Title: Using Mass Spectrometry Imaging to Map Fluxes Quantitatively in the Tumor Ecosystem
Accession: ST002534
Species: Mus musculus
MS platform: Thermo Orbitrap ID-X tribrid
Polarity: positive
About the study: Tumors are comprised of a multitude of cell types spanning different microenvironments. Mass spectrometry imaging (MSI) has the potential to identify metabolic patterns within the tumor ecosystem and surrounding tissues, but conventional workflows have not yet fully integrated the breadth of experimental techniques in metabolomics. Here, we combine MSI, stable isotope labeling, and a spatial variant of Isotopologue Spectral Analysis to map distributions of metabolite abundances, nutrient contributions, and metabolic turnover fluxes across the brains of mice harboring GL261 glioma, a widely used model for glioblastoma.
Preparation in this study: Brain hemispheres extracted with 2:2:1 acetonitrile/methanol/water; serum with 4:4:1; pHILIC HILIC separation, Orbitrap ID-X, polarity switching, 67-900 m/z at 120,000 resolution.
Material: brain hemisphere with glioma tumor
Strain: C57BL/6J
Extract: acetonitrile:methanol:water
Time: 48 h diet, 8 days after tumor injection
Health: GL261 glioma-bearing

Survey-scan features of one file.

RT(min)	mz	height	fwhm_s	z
4.44	212.092	9.3e4	30	-
4.47	104.053	4.7e5	9	1
4.47	91.029	1.5e5	56	-
4.47	81.045	1.3e5	19	-
4.47	134.035	1.2e5	11	-
4.47	154.072	1.2e5	7	-
4.53	150.058	2.8e6	7	1
4.53	305.298	2.5e5	13	-
4.53	171.113	1.6e5	24	1
4.53	114.057	8.8e4	6	-
4.56	92.037	7.0e5	24	-
4.56	79.042	1.5e5	26	-
4.60	188.070	1.4e6	6	1
4.60	205.097	6.7e5	9	1
4.60	116.064	2.6e5	9	-
4.60	112.049	2.3e5	6	-
4.60	146.060	1.2e5	7	-
4.63	112.051	1.3e6	13	-
4.63	113.054	3.9e5	7	-
4.63	104.070	2.0e5	11	-
4.63	251.116	1.0e5	13	-
4.66	188.071	1.7e6	9	1
4.66	114.057	4.6e5	11	-
4.66	244.093	3.0e5	15	1
4.66	487.178	1.5e5	9	-
4.66	494.202	1.3e5	11	-
4.66	495.205	1.2e5	11	-
4.66	118.065	1.1e5	13	-
4.66	493.199	9.9e4	11	-
4.66	250.113	8.8e4	13	-
4.69	115.061	5.3e5	9	1
4.69	112.050	3.7e5	15	-
4.69	104.071	2.9e5	11	-
4.69	146.060	1.5e5	9	-
4.69	115.059	1.3e5	11	-
4.72	188.068	1.9e5	9	-
4.72	81.045	1.4e5	43	-
4.78	144.982	3.5e5	8	1
4.81	118.085	1.0e5	6	-
4.85	72.081	6.8e5	8	1
4.85	130.086	5.1e5	8	1
4.85	72.080	1.6e5	6	1
4.85	166.072	1.1e5	13	1
4.91	118.086	2.7e6	9	1
4.91	118.085	6.1e5	15	1
4.91	84.081	1.2e5	9	-
4.91	212.092	1.1e5	19	-
4.94	116.070	2.1e6	6	-
4.94	116.070	3.4e5	6	-
4.97	70.064	1.6e5	6	-
4.97	160.097	8.9e4	13	-
5.00	79.042	1.5e5	17	-
5.03	92.037	6.2e5	15	1
5.03	119.081	5.2e5	8	-
5.07	116.071	1.4e7	8	1
5.07	116.069	2.9e6	8	1
5.07	121.087	4.6e5	9	-
5.07	120.084	4.5e5	15	-
5.10	70.065	1.8e6	11	1
5.10	117.074	1.1e6	13	1
5.10	119.080	6.9e5	6	1
5.10	70.065	5.7e5	17	1
5.10	120.084	5.3e5	13	-
5.10	117.072	1.9e5	8	-
5.16	119.081	5.5e5	11	-
5.19	170.091	1.5e5	8	-
5.22	152.057	4.4e5	9	1
5.22	284.099	1.1e5	11	1
5.25	276.144	2.6e5	11	1
5.25	104.071	1.1e5	21	-
5.29	170.092	6.8e5	8	1
5.32	163.116	2.8e6	6	-
5.32	182.080	9.9e5	13	1
5.32	163.113	3.8e5	13	-
5.32	182.078	1.3e5	15	-
5.32	123.044	9.6e4	9	-
5.35	162.110	9.3e6	8	1
5.35	136.076	7.2e5	8	1
5.35	146.116	1.6e5	11	-
5.38	162.108	6.3e5	9	-
5.38	163.110	2.3e5	11	1
5.38	147.044	1.7e5	7	-
5.38	162.103	9.8e4	9	-
5.41	162.112	8.4e7	9	1
5.41	162.110	1.1e7	9	1
5.41	182.081	3.3e6	11	1
5.41	165.054	8.9e5	11	1
5.41	91.054	6.6e5	13	1
5.41	102.091	3.1e5	11	-
5.41	103.039	2.5e5	13	-
5.41	123.044	2.4e5	11	1
5.41	147.120	1.2e5	6	-
5.41	91.053	1.1e5	13	-
5.44	160.132	1.4e6	11	1
5.44	144.982	5.9e5	17	1
5.44	162.106	2.9e5	11	1
5.44	119.049	2.9e5	13	1
5.44	160.130	2.5e5	7	-
5.44	173.478	2.5e5	11	-
5.44	118.065	2.3e5	13	-
5.44	95.049	1.7e5	9	-
5.44	354.134	1.4e5	11	-
5.44	136.074	1.2e5	13	-
5.44	353.131	1.1e5	11	-
5.44	351.124	1.0e5	11	-
5.47	160.133	1.1e7	9	1
5.47	147.121	3.0e5	7	-
5.47	274.092	9.6e4	11	-
5.53	146.980	4.4e5	11	1
5.53	104.071	2.5e5	5	1
5.53	79.042	1.1e5	7	-
5.53	233.915	9.5e4	13	-
5.56	116.071	3.9e5	9	1
5.56	121.966	1.5e5	11	-
5.56	235.913	8.8e4	16	-
5.59	144.982	9.3e5	15	-
5.59	118.086	1.4e5	9	-
5.59	91.029	1.3e5	17	-
5.62	104.071	3.2e5	15	1
5.62	211.088	2.3e5	9	-
5.65	79.042	1.3e5	38	-
5.68	175.108	1.7e5	11	1
5.84	102.128	1.5e5	30	1
5.88	120.065	8.1e5	8	-
5.88	74.060	1.6e5	6	-
5.88	120.064	1.4e5	8	-
5.88	91.029	1.0e5	22	-
5.91	390.146	1.6e5	11	-
5.91	391.149	1.6e5	11	-
5.91	385.129	1.5e5	11	1
5.91	392.152	1.4e5	11	-
5.91	393.156	1.0e5	11	-
5.94	102.128	1.9e5	45	-
5.94	122.096	1.1e5	44	-
5.97	92.037	4.9e5	55	-
6.00	126.022	8.4e6	7	-
6.00	120.066	5.4e6	7	1
6.00	102.055	1.5e6	9	1
6.00	126.020	1.4e6	7	-
6.00	212.095	1.2e6	15	-
6.00	74.060	1.1e6	9	-
6.00	120.064	9.2e5	5	1
6.00	102.054	2.9e5	7	1
6.00	74.059	2.7e5	9	-
6.03	495.110	1.1e5	11	1
6.06	348.070	3.4e6	11	1
6.06	353.087	2.3e6	11	-
6.06	354.090	1.7e6	11	-
6.06	355.094	1.6e6	11	-
6.06	251.037	1.1e6	11	1
6.06	356.097	9.0e5	11	-
6.06	352.084	8.9e5	11	-
6.06	351.080	6.4e5	11	-
6.06	357.100	4.4e5	11	1
6.06	501.066	3.9e5	11	1
6.06	376.051	1.8e5	11	1
6.06	626.081	1.8e5	11	1
6.06	136.062	1.2e5	12	-
6.09	261.120	2.0e7	9	1
6.09	258.110	1.7e7	9	1
6.09	126.022	1.3e7	9	1
6.09	104.107	1.5e6	9	1
6.09	132.066	6.7e5	5	-
6.09	104.106	2.8e5	9	1
6.09	108.011	2.7e5	12	-
6.09	184.073	1.1e5	12	-
6.09	132.064	9.3e4	23	-
6.09	362.084	9.2e4	10	-
6.12	132.076	2.9e7	12	-
6.12	132.075	4.6e6	7	-
6.12	126.021	2.2e6	7	1
6.15	133.080	8.0e6	7	1
6.20	133.074	9.5e5	9	-
6.20	114.066	9.4e5	17	1
6.20	132.072	3.7e5	14	-
6.20	392.190	2.2e5	7	-
6.20	389.180	1.7e5	10	1
6.20	132.084	1.6e5	9	-
6.20	230.096	1.4e5	14	-
6.20	132.088	1.2e5	10	-
6.23	132.077	1.1e8	12	1
6.23	93.065	2.8e5	10	-
6.23	133.077	2.3e5	19	-
6.23	114.065	1.9e5	14	-
6.23	133.072	1.9e5	10	-
6.26	90.055	5.3e6	17	1
6.26	90.054	1.6e6	15	1
6.26	263.146	1.1e6	10	1
6.26	312.105	1.0e6	14	-
6.26	311.101	8.3e5	14	-
6.26	135.087	7.2e5	10	-
6.26	308.091	5.6e5	14	-
6.26	314.111	5.2e5	12	-
6.26	132.071	2.8e5	9	-
6.26	132.070	2.1e5	10	-
6.26	132.097	9.0e4	7	-
6.29	313.108	1.2e6	12	-
6.29	310.098	6.3e5	14	-
6.29	309.095	2.8e5	14	-
6.29	173.477	2.5e5	21	-
6.29	135.065	1.9e5	12	-
6.29	149.063	1.7e5	12	-
6.29	132.068	9.8e4	10	-
6.32	133.078	2.0e6	17	-
6.32	152.073	1.5e6	7	-
6.32	315.115	2.7e5	14	1
6.32	132.086	1.3e5	15	-
6.35	132.077	1.0e8	10	1
6.35	151.070	2.2e6	7	1
6.35	153.077	2.2e6	7	-
6.35	150.067	1.6e6	11	-
6.35	151.069	3.4e5	10	-
6.35	173.478	2.4e5	14	-
6.35	130.050	1.9e5	9	-
6.35	669.133	1.7e5	12	1
6.35	664.117	1.4e5	12	1
6.35	674.150	1.1e5	10	-
6.35	673.147	1.1e5	9	-
6.35	122.096	9.3e4	9	-
6.35	84.044	9.2e4	7	-
6.35	103.058	9.0e4	11	-
6.37	152.074	2.8e6	7	1
6.37	135.066	1.2e6	7	-
6.37	134.063	8.9e5	11	-
6.37	133.059	8.5e5	9	-
6.37	149.064	7.3e5	9	-
6.37	148.061	6.9e5	9	-
6.37	88.058	6.0e5	9	-
6.37	104.062	2.4e5	9	1
6.37	105.065	2.4e5	9	-
6.37	110.027	2.2e5	11	-
6.37	129.066	1.1e5	7	-
6.40	150.086	1.3e6	7	-
6.40	87.054	9.9e5	9	1
6.40	149.083	8.3e5	5	-
6.40	131.053	5.5e5	7	-
6.40	130.050	5.3e5	5	-
6.40	150.065	4.3e5	9	-
6.40	150.084	2.8e5	5	-
6.40	106.068	2.6e5	11	-
6.40	87.054	2.4e5	7	-
6.40	85.048	2.1e5	11	-
6.40	149.081	1.7e5	5	-
6.40	148.059	1.4e5	14	-
6.40	131.052	1.2e5	9	-
6.43	147.076	1.0e6	7	-
6.43	86.051	1.0e6	9	-
6.43	132.055	3.7e5	7	-
6.43	86.050	2.2e5	7	-
6.43	147.075	1.5e5	7	-
6.46	150.087	5.0e6	5	1
6.46	152.093	4.8e6	7	1
6.46	131.053	1.3e6	7	-
6.46	85.048	3.8e5	7	-
6.46	84.044	2.9e5	10	-
6.46	102.128	1.9e5	21	-
6.46	184.070	1.7e5	15	-
6.49	135.067	4.7e6	10	1
6.49	133.060	4.5e6	10	-
6.49	134.063	4.4e6	10	1
6.49	149.083	3.3e6	12	-
6.49	130.050	1.6e6	7	-
6.49	148.080	1.4e6	9	1
6.49	88.058	1.2e6	10	-
6.49	105.084	1.4e5	9	-
6.49	91.057	1.4e5	7	-
6.49	144.982	1.1e5	14	-
6.49	104.081	1.0e5	10	-
6.52	132.057	2.7e6	7	1
6.52	185.076	3.9e5	7	1
6.52	162.076	2.0e5	7	-
6.52	138.058	1.4e5	7	-
6.52	137.055	9.8e4	7	-
6.55	184.073	7.5e6	7	1
6.55	184.072	1.3e6	10	-
6.55	106.077	1.2e6	5	-
6.55	90.073	9.7e5	10	-
6.55	89.070	6.8e5	10	-
6.55	132.055	2.6e5	7	-
6.55	106.076	2.4e5	8	-
6.55	90.072	2.2e5	8	-
6.55	89.069	1.5e5	8	-
6.55	147.075	1.2e5	7	-
6.55	87.054	1.0e5	7	-
6.55	148.078	9.8e4	8	-
6.58	107.081	2.6e6	8	-
6.58	132.075	3.6e5	10	-
6.58	162.076	3.3e5	7	1
6.58	89.050	2.2e5	7	-
6.60	108.084	4.8e6	8	1
6.60	91.057	2.6e6	7	-
6.60	90.054	1.9e6	10	-
6.60	89.070	1.5e6	8	-
6.60	89.051	1.4e6	10	-
6.60	88.067	1.0e6	10	-
6.60	108.083	8.2e5	8	1
6.60	91.057	6.9e5	14	-
6.60	88.047	5.4e5	10	-
6.60	104.071	4.2e5	10	-
6.60	87.063	3.3e5	10	-
6.60	367.139	2.8e5	10	1
6.60	73.047	2.7e5	7	-
6.60	87.044	2.4e5	10	-
6.60	88.066	2.2e5	10	-
6.60	137.055	1.9e5	8	-
6.60	86.060	1.6e5	10	-
6.60	136.052	1.5e5	10	-
6.60	206.055	1.2e5	15	1
6.60	134.045	9.6e4	7	-
6.63	90.073	1.9e6	8	-
6.63	90.054	1.8e6	12	-
6.63	105.074	8.8e5	10	-
6.63	107.080	5.5e5	13	-
6.63	105.073	1.9e5	13	-
6.63	72.044	1.8e5	10	-
6.63	88.047	1.1e5	13	-
6.63	104.070	9.1e4	17	-
6.72	132.077	1.1e6	18	-
6.72	262.051	3.1e5	26	1
6.72	92.036	1.2e5	7	-
6.75	118.061	2.1e6	5	1
6.75	119.064	6.9e5	5	-
6.75	118.060	5.9e5	7	-
6.75	212.092	1.1e5	20	-
6.75	151.090	9.6e4	9	-
6.78	107.053	1.7e5	9	1
6.81	120.068	2.5e6	9	1
6.81	119.065	1.8e6	7	-
6.81	212.095	7.3e5	54	-
6.81	121.071	4.6e5	9	-
6.81	106.050	3.1e5	9	1
6.81	216.063	2.4e5	9	1
6.81	102.128	2.1e5	17	-
6.81	76.039	1.6e5	11	1
6.81	109.060	1.6e5	9	-
6.81	101.035	1.3e5	9	-
6.81	219.073	1.2e5	9	1
6.81	79.042	1.1e5	32	-
6.84	119.064	1.5e6	11	-
6.84	120.066	4.0e5	7	1
6.84	81.045	9.0e4	23	-
6.87	227.114	3.6e5	11	1
6.87	176.101	2.2e5	15	-
6.87	159.075	1.6e5	11	1
6.87	177.105	1.5e5	13	-
6.87	156.077	1.1e5	20	-
6.87	230.124	1.1e5	9	-
6.90	489.115	2.0e5	9	1
6.90	496.138	1.2e5	9	-
6.90	495.135	1.1e5	9	-
6.90	497.142	1.0e5	11	-
6.90	122.096	9.5e4	15	-
6.96	159.076	9.3e5	7	-
6.96	176.103	9.2e5	9	-
6.96	177.106	7.4e5	9	-
6.96	179.113	1.7e5	11	-
6.96	162.086	1.4e5	11	1
6.99	160.080	5.9e5	11	-
7.02	621.133	1.0e5	11	-
7.02	620.129	9.9e4	11	-
7.02	622.136	9.8e4	11	-
7.02	616.116	9.7e4	9	1
7.09	92.037	4.3e5	30	-
7.09	137.046	1.9e5	8	1
7.12	142.026	2.5e5	6	1
7.12	144.982	1.3e5	33	-
7.15	102.127	2.1e5	13	-
7.18	142.026	5.3e5	9	1
7.21	88.112	1.4e5	72	-
7.21	79.042	1.1e5	51	-
7.24	428.037	4.1e5	11	1
7.24	433.053	2.3e5	11	-
7.24	434.057	1.7e5	9	-
7.24	435.060	1.3e5	11	-
7.27	122.096	1.0e5	17	1
7.37	184.073	1.2e6	13	-
7.37	110.071	9.0e4	11	1
7.40	203.053	1.2e5	11	1
7.40	212.092	1.0e5	11	-
7.46	92.037	3.7e5	17	-
7.52	110.071	1.8e5	11	1
7.52	92.036	8.9e4	12	-
7.62	156.077	4.8e5	27	1
7.62	233.149	2.2e5	10	1
7.62	144.982	1.5e5	27	-
7.62	223.075	1.1e5	12	-
7.62	122.096	1.1e5	17	-
7.68	92.037	3.5e5	21	1
7.72	371.089	1.6e5	11	-
7.72	152.057	1.2e5	10	1
7.72	372.092	8.9e4	10	-
7.75	364.065	3.4e5	11	1
7.75	369.082	2.6e5	11	-
7.75	370.085	1.8e5	10	-
7.75	368.079	1.0e5	11	-
7.91	156.077	6.4e5	13	1
7.91	110.071	3.1e5	27	1
7.91	102.128	2.7e5	91	-
7.91	144.982	1.4e5	23	-
7.91	284.126	1.2e5	10	-
